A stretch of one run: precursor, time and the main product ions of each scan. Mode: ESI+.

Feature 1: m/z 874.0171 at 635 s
573.4870 24
574.4912 44
575.5045 100
576.5069 40
577.5170 15
601.5184 33
602.5219 43
603.5345 40
856.7464 15
857.7520 6

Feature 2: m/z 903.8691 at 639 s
573.4890 13
574.4926 21
601.5199 31
602.5231 46
603.5338 72
604.5375 100
605.5524 33
606.5526 45
632.5709 24
886.7966 33

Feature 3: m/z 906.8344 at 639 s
575.5023 5
603.5280 4
604.5357 10
605.5414 19
606.5458 23
607.5496 17
608.5605 4
609.5647 3
889.8019 3
906.8309 100

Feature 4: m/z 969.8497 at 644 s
574.4944 2
577.5221 3
578.5381 2
698.6223 3
868.7957 2
884.7751 42
909.7925 4
951.8726 2
952.8162 2
969.8620 100

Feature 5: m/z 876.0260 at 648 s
575.5037 53
576.5060 100
577.5147 25
578.5213 13
601.5209 5
602.5244 15
603.5327 32
604.5380 49
605.5529 4
858.7601 9

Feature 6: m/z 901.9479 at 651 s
601.5182 50
602.5209 100
603.5344 44
604.5356 40
884.7792 18

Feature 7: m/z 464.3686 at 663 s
74.0980 75
88.1156 8
149.0220 11
343.0275 9
429.0951 10
447.1052 18
447.3924 13
464.3727 100

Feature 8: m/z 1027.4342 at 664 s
633.9312 12
634.9352 84
635.9399 11
760.0239 12
1027.4355 100

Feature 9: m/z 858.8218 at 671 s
559.5285 2
559.5568 2
561.5582 64
563.5778 3
573.4772 3
587.5792 24
798.6336 2
841.8062 15
853.7281 2
858.8234 100

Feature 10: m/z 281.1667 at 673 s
121.0318 4
123.0327 3
149.0232 53
150.0258 91
151.0282 100
205.0853 4
206.0916 6
207.0913 20
281.1635 29

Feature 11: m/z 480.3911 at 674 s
88.1123 85
89.1166 33
90.1161 5
167.9933 22
339.2880 10
462.2432 23
480.3978 100

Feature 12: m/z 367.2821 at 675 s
88.1131 100
89.1163 34

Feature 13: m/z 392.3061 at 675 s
149.0230 100
150.0262 54
167.0328 14
168.0380 8
279.1602 6
280.1628 8

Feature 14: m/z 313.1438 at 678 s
91.0551 68
121.0311 5
147.1148 4
149.0239 100
183.0995 3
205.0830 38
281.1798 4
313.1438 75

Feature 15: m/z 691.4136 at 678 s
301.1406 31
413.2666 100
550.4897 4
691.4150 27

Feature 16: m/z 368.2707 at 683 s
88.1123 100
89.1153 47
90.1188 4
102.1286 3
199.9625 4
323.3175 5
368.2699 55

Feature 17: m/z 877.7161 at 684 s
575.5035 10
576.5058 19
577.5175 54
578.5214 100
603.5350 25
604.5373 57
605.5474 12
606.5546 21
860.7852 4

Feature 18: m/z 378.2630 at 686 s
83.0834 4
83.0871 7
100.1125 100
149.0215 8
297.0099 3
317.9987 5
319.2659 4
361.2077 5
361.2968 8
378.2581 41

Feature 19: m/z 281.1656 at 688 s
121.0276 3
123.0349 5
149.0227 57
150.0263 88
151.0276 100
206.0902 7
207.0921 20
281.1642 26

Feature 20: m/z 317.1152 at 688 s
88.1093 4
256.9666 6
282.2588 8
300.2597 8
317.1168 100

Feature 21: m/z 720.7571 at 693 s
237.2231 21
247.2407 8
255.2279 33
265.2502 17
283.2600 36
579.5286 100
605.5519 9
660.7288 8
703.7484 23
720.7632 97

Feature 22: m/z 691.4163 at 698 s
301.1404 32
413.2668 100
691.4185 31

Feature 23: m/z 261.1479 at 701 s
98.9784 98
99.9763 40
140.0011 70
141.0045 59
159.9932 38
160.0236 100
200.9291 14
242.9780 62

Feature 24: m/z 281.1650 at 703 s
121.0292 5
122.0317 4
123.0316 3
149.0228 60
150.0258 82
151.0279 100
205.0832 3
206.0899 10
207.0930 21
281.1647 27

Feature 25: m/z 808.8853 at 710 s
184.0755 5
535.4789 5
577.6411 3
605.6548 3
755.8425 16
773.8485 92
791.8510 44
808.8872 100

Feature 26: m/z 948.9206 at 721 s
563.5402 10
591.5711 12
619.6016 7
647.6345 6
649.6485 70
661.6124 8
675.6644 9
677.6809 26
931.9048 12
948.9221 100

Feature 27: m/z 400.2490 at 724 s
88.1136 100
102.1325 8
311.2951 15
318.1218 6
340.3524 6
341.0860 12
365.3480 5
383.2723 4
383.3439 16
400.2432 60

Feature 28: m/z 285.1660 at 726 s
59.0633 3
142.0854 3
155.0310 13
181.0128 7
201.1266 4
225.1287 2
226.9937 23
229.1049 10
267.2358 3
285.1682 100

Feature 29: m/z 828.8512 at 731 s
221.1886 1
295.2631 1
355.3348 2
373.3473 8
391.3568 26
421.4753 1
572.4745 2
574.4764 1
811.8293 8
828.8543 100

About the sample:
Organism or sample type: Aedes albopictus
Study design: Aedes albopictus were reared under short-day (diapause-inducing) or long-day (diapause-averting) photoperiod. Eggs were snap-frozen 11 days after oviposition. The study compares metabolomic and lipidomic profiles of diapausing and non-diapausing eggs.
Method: QTOF positive mode
Time: 11 days post-oviposition
Treatment: long day photoperiod (16h light:8h dark), non-diapause
Material: eggs
Project: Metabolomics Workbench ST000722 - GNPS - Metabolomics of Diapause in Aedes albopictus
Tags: Metabolomics Workbench, ST000722, MS analysis
MassIVE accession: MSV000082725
